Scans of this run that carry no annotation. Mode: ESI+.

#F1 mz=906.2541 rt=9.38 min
strong (>30%): 906.257
medium (5-30%): 355.070 429.089
weak (<5%): 221.084 281.051 295.103 341.018 359.029 369.125 400.988 415.039 503.109 577.128 889.227

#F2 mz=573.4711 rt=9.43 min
strong (>30%): 59.062 356.285 383.318 384.321 412.345
medium (5-30%): 127.119 155.142 355.286 411.350 412.356 453.182
weak (<5%): 102.130 398.337 440.373

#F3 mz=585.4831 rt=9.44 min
strong (>30%): 59.063 585.477
medium (5-30%): 195.150 498.282 532.207 541.219
weak (<5%): 195.115 437.249

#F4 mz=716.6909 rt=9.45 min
strong (>30%): 716.690
medium (5-30%): 59.064 88.111 609.282 627.261 680.424 681.589 699.553
weak (<5%): 265.188 326.352 356.986 413.284

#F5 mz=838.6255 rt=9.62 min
strong (>30%): 761.507 838.622
medium (5-30%): 521.257 773.544 791.549
weak (<5%): 551.498 579.523 718.794 803.578 809.568 821.571 821.603

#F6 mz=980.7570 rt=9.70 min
strong (>30%): 963.728
medium (5-30%): 291.232 655.492 980.754

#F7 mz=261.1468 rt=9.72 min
strong (>30%): 98.976
medium (5-30%): 99.979 116.984 140.002 141.003 142.035 158.013 158.996 159.032 160.001 160.037 201.027 201.066 220.054

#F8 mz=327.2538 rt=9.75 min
strong (>30%): 266.989 327.253
medium (5-30%): 57.073 127.112 224.978
weak (<5%): 59.064 152.061 153.073 174.994 215.023 233.034 251.049 265.992 310.186

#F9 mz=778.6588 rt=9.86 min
strong (>30%): 743.619 778.659
medium (5-30%): 221.048 237.042 473.328 491.337 725.616 731.583 761.632
weak (<5%): 461.291 479.309 489.324 760.645

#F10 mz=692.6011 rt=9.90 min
strong (>30%): 692.603
medium (5-30%): 151.075 415.323 455.353 581.221 657.351 675.550 675.575 675.695
weak (<5%): 205.119 205.194 219.142 483.372 483.398

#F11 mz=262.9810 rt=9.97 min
strong (>30%): 104.992 262.981
medium (5-30%): 82.997 98.976 101.009 101.948 102.968 143.025 143.054 161.033 161.069 180.977 203.074 203.106

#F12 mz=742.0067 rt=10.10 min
strong (>30%): 742.006
medium (5-30%): 577.854 659.928
weak (<5%): 496.440 576.858 706.678 739.615

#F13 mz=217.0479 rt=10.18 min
strong (>30%): 98.976 158.013
medium (5-30%): 54.988 71.956 97.992 116.990 157.020 175.984 176.019
weak (<5%): 115.964

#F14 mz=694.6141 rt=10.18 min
strong (>30%): 579.533 694.612
medium (5-30%): 457.367 677.584
weak (<5%): 417.339 485.400

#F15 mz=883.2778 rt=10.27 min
strong (>30%): 883.275
medium (5-30%): 578.816 579.822 580.828 581.839 610.868 611.873 612.885
weak (<5%): 577.808 582.841 609.884 613.882

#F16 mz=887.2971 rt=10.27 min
strong (>30%): 582.838 887.298
medium (5-30%): 581.832 613.893 614.893
weak (<5%): 583.836

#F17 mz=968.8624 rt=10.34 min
strong (>30%): 968.860
medium (5-30%): 88.113 908.590 951.788
weak (<5%): 413.278 828.702 872.774 903.776 908.713 924.617 933.690 933.824 951.695 951.739

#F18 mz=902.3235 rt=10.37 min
strong (>30%): 597.863 902.324
medium (5-30%): 613.891
weak (<5%): 596.856 598.867 612.886 614.894

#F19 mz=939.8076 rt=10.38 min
strong (>30%): 939.810
medium (5-30%): 854.732
weak (<5%): 59.063 413.269 549.421 597.852 597.874 613.876 853.737 879.633 903.814 904.825 922.646 936.780

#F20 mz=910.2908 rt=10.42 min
strong (>30%): 910.301
medium (5-30%): 605.840 606.850 607.852 608.858 609.865 610.875 611.882
weak (<5%): 604.836 607.444 612.890 613.883 613.925

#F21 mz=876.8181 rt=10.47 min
strong (>30%): 576.507 577.511 578.523 579.526 602.523 603.524
medium (5-30%): 575.505 601.520 605.543 859.762
weak (<5%): 604.535 873.993

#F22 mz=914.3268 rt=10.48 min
strong (>30%): 609.867 610.874 611.879 914.326
medium (5-30%): 608.860 612.885 613.891
weak (<5%): 614.896

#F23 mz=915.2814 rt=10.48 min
strong (>30%): 610.873 611.880 612.885 613.891
medium (5-30%): 609.866
weak (<5%): 614.895

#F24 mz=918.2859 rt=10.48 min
strong (>30%): 612.885 613.891 614.899
medium (5-30%): 611.898
weak (<5%): 615.515 615.897 915.397

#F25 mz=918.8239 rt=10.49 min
strong (>30%): 613.890
medium (5-30%): 612.885 614.898

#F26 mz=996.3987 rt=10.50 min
strong (>30%): 996.414
medium (5-30%): 102.128 914.253 923.315
weak (<5%): 100.110 610.882 611.883 914.232 923.342 935.231 979.708

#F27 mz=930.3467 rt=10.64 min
strong (>30%): 930.352
medium (5-30%): 609.879 610.867 611.891 612.865 625.895 626.901 627.898 628.911
weak (<5%): 606.564 609.856 610.846 625.926 627.931

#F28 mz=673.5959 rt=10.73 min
strong (>30%): 673.587
medium (5-30%): 369.357 385.316 548.021 613.035 613.211 613.378
weak (<5%): 161.131 203.183 483.366 505.475 560.060 613.142 629.337

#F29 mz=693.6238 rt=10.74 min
strong (>30%): 370.355 371.359 372.358 693.619
medium (5-30%): 135.117 369.350 592.506 596.510 676.702
weak (<5%): 370.386 414.279 633.318 658.332

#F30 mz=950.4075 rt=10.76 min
strong (>30%): 645.949 950.409
medium (5-30%): 613.892
weak (<5%): 612.881 614.898 644.935 646.951

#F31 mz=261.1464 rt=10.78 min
strong (>30%): 98.975
medium (5-30%): 99.977 117.986 140.003 141.002 142.034 158.007 158.997 159.032 160.002 160.034 201.007 201.064 226.138

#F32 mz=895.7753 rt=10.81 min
strong (>30%): 895.768
medium (5-30%): 830.666 848.683 860.713
weak (<5%): 325.097 577.374 578.363 593.380 594.365 594.395 596.387 623.435 860.686 878.708

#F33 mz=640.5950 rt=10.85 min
strong (>30%): 369.351
medium (5-30%): 367.343 580.200 622.406
weak (<5%): 147.114 161.132 179.180 339.294

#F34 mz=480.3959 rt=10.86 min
strong (>30%): 88.113 89.116 480.397
medium (5-30%): 90.120 390.993

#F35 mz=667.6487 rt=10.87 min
strong (>30%): 369.352 370.355

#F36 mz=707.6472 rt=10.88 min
strong (>30%): 59.061 648.561
medium (5-30%): 59.069 647.295

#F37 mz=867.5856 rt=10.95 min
strong (>30%): 579.534 580.537

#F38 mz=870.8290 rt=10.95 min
strong (>30%): 581.541 582.543 583.546 870.828
medium (5-30%): 580.537
weak (<5%): 579.531

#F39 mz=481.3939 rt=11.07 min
strong (>30%): 88.114 89.115 338.962 481.399
medium (5-30%): 256.965 257.000 275.010 316.919 334.155 403.262 413.258 413.277 420.976 423.316

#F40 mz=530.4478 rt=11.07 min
strong (>30%): 327.255 341.235 341.270 355.283 369.263 369.301
medium (5-30%): 88.112 88.123 127.110 141.092 141.129 395.131 495.419 513.402

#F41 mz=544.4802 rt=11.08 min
strong (>30%): 355.284 383.316
medium (5-30%): 155.143 327.253
weak (<5%): 127.112

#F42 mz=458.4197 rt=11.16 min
strong (>30%): 88.113 458.421
medium (5-30%): 180.977 198.992 297.210 315.181 324.228 327.252 398.296 424.242 441.264 441.290 441.313
weak (<5%): 325.221

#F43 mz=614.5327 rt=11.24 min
strong (>30%): 88.112 563.347 614.528
medium (5-30%): 266.998 281.013 299.021 309.047 313.270 341.307 551.315 563.372 579.371 579.530 597.379

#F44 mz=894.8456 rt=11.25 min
strong (>30%): 607.563 894.841
medium (5-30%): 579.530 829.657 847.687 859.704 877.729
weak (<5%): 577.384 593.523 847.650 859.741

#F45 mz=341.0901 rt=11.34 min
strong (>30%): 341.095
medium (5-30%): 152.062 166.077 221.009 280.934
weak (<5%): 98.985 102.125 165.069 229.046 247.068 258.971 281.937 282.964 298.945

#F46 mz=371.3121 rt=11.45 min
strong (>30%): 268.981
medium (5-30%): 59.062 59.070 88.111 102.125 111.040 129.055 147.063 244.957 259.192 267.012 268.268 288.948 371.310

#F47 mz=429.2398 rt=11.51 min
strong (>30%): 429.243
medium (5-30%): 88.114 324.993 332.874 368.951 383.335
weak (<5%): 102.130 103.131 104.991 295.191 341.019 342.992 369.019 385.011

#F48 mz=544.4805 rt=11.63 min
strong (>30%): 355.285 383.315
medium (5-30%): 155.143 327.254
weak (<5%): 127.111

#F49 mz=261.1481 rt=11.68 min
strong (>30%): 98.975
medium (5-30%): 99.980 100.976 116.986 140.002 141.004 142.034 158.995 159.032 160.000 160.037 178.009 201.025 201.063

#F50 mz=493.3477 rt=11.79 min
strong (>30%): 102.128 493.350
medium (5-30%): 103.131 327.255 349.232

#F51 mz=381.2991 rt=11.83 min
strong (>30%): 381.297
medium (5-30%): 102.129 260.958 262.978 278.970 280.101 320.951
weak (<5%): 88.114 103.133 238.929 300.884 302.881 320.928 321.024

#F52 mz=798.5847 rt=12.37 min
strong (>30%): 391.284
medium (5-30%): 149.023 167.034 279.161 798.583
weak (<5%): 261.150 408.308

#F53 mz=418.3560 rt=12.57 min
strong (>30%): 229.181 383.316
medium (5-30%): 155.142 201.147 229.143 257.174 257.210 401.329
weak (<5%): 401.237

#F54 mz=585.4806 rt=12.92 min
strong (>30%): 59.063 585.477
medium (5-30%): 455.167 508.343 526.364 541.234
weak (<5%): 272.199 413.270 420.968 498.291 525.140 532.201 550.370 568.467

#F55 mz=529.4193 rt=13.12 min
strong (>30%): 59.063 529.418
medium (5-30%): 102.129 139.122 413.260 469.092 469.222
weak (<5%): 88.115 103.130 381.019 409.006 469.202

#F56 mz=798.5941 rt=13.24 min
strong (>30%): 391.284
medium (5-30%): 149.023 167.034 279.160 798.586
weak (<5%): 261.148

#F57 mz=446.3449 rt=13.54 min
strong (>30%): 285.170 327.252 411.346 446.347
medium (5-30%): 201.150 229.180 257.173 257.210 285.207 285.241 299.222 341.234 405.308 429.360

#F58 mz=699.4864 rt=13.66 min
strong (>30%): 699.492
medium (5-30%): 579.533 601.515
weak (<5%): 309.131 639.170

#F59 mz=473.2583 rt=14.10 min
strong (>30%): 413.265 473.265
medium (5-30%): 59.063 414.268
weak (<5%): 301.140 412.983 413.048

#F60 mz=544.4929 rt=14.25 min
strong (>30%): 355.285 383.316
medium (5-30%): 155.143 327.253
weak (<5%): 127.112

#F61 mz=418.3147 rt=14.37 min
strong (>30%): 229.180 383.316
medium (5-30%): 155.143 201.148 229.143 257.175 257.210 401.327 418.312
weak (<5%): 383.277

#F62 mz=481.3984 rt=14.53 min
strong (>30%): 88.113 89.116 413.262 420.973 481.396
medium (5-30%): 256.965 257.001 275.014 300.987 316.906 338.965 376.950 379.021 403.261

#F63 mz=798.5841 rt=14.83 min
strong (>30%): 391.285
medium (5-30%): 149.023 167.034 279.159 798.590
weak (<5%): 261.149

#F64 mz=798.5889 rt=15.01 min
strong (>30%): 391.285
medium (5-30%): 149.023 167.034 279.158 798.587
weak (<5%): 261.147

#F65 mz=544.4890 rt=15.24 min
strong (>30%): 355.285 383.316
medium (5-30%): 155.143 327.252
weak (<5%): 127.112

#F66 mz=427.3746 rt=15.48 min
strong (>30%): 262.982 344.985 427.373
medium (5-30%): 102.129 104.993 139.110 185.116 280.992 322.984 323.028 339.039 357.050 366.962 367.227

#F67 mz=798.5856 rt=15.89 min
strong (>30%): 391.285
medium (5-30%): 149.023 167.033 279.159 408.311 798.582

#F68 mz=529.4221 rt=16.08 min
strong (>30%): 59.063 529.418
medium (5-30%): 139.122 469.203
weak (<5%): 102.129 413.266 413.279 469.122

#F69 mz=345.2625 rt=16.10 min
strong (>30%): 104.993 181.014 199.025 262.982 328.083
medium (5-30%): 138.967 180.977 201.148 225.008 241.073 285.061 327.250
weak (<5%): 266.989 328.211

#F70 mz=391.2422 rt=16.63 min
strong (>30%): 149.024
medium (5-30%): 167.034 279.160
weak (<5%): 71.087

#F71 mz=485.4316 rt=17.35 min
strong (>30%): 59.063 380.991 424.980 485.434
medium (5-30%): 88.114 266.989 364.970
weak (<5%): 102.130 324.221 338.941 338.962

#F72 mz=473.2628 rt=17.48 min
strong (>30%): 413.267 473.266
medium (5-30%): 59.063 413.036 414.270
weak (<5%): 102.127 352.873 354.961 368.949 385.047 412.889

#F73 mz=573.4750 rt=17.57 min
strong (>30%): 383.316 384.319 412.350
medium (5-30%): 59.063 155.143 355.283 356.288 411.348
weak (<5%): 102.129

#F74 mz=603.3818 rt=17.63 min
strong (>30%): 521.381 603.380
medium (5-30%): 88.114 438.914
weak (<5%): 543.000 543.158

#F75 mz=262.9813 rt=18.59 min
strong (>30%): 101.010 104.992 262.981
medium (5-30%): 82.999 98.974 119.019 143.018 143.055 161.029 161.066 162.006 180.980 203.040 203.076

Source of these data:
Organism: Homo sapiens
Study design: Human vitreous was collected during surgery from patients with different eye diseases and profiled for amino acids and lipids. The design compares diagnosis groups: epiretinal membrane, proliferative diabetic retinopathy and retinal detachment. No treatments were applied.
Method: positive mode
Material: vitreous body
Clinical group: proliferative diabetic retinopathy
Study: Metabolomics Workbench ST000699 - GNPS - Human vitreous amino acid & lipid analysis
